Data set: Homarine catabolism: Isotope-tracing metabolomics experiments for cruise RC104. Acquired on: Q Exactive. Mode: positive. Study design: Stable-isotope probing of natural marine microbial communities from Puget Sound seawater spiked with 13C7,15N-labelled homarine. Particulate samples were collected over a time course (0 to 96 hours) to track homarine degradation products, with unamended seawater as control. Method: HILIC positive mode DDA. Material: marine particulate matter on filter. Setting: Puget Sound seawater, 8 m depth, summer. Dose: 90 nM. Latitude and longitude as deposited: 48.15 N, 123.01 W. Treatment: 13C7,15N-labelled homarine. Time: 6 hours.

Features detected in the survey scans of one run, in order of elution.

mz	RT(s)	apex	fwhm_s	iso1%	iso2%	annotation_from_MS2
76.0399	739	1.2e5	19	-	-
132.0655	739	9.2e4	20	-	-
89.1078	740	8.7e4	182	-	-
88.0583	742	6.9e4	20	-	-
148.0603	743	2.0e6	23	6	1	glutamic acid, C5H9NO4 [M+H]+
153.0771	743	3.3e5	21	-	-
154.0741	743	3.0e5	20	-	-
84.0449	743	2.6e5	22	7	5
149.0574	743	1.9e5	20	11	7
89.0553	743	6.7e4	20	-	-
135.0666	743	6.7e4	23	-	-
152.0737	743	6.4e4	20	-	-
130.0499	744	4.5e5	22	7	2
102.0553	744	9.7e4	22	7	-
176.1028	754	2.7e5	17	7	-	Citrulline, C6H13N3O3 [M+H]+
159.0763	754	1.5e5	16	6	-
162.0759	754	7.2e4	20	-	-
82.0143	756	8.0e4	6	-	-
184.0732	760	7.5e4	24	-	-	C5H15NO4P [M]+
134.0447	769	8.7e4	26	-	-
140.0211	777	8.7e4	190	-	-
113.1075	778	1.0e6	98	-	-	C6H13N2+
82.0143	780	9.1e4	14	-	-
72.0814	783	1.3e6	330	-	-
180.0443	783	2.6e5	194	-	-
231.9827	786	6.2e4	119	-	-
82.0143	790	8.1e4	13	-	-
155.9817	792	1.2e5	126	-	-
142.0516	792	1.1e5	145	-	-
303.1772	800	7.1e4	18	13	-
104.0709	807	1.9e5	88	-	-	C4H10NO2+
339.2638	810	9.5e4	190	-	-
82.0143	810	8.6e4	25	-	-
139.0178	813	2.0e6	191	-	-
82.0143	824	7.6e4	6	-	-
197.0083	834	2.6e5	182	-	-
82.0143	841	8.1e4	19	-	-
122.0064	847	1.9e5	103	-	-
195.9743	848	9.7e4	114	-	-
100.0247	848	8.4e4	190	-	-
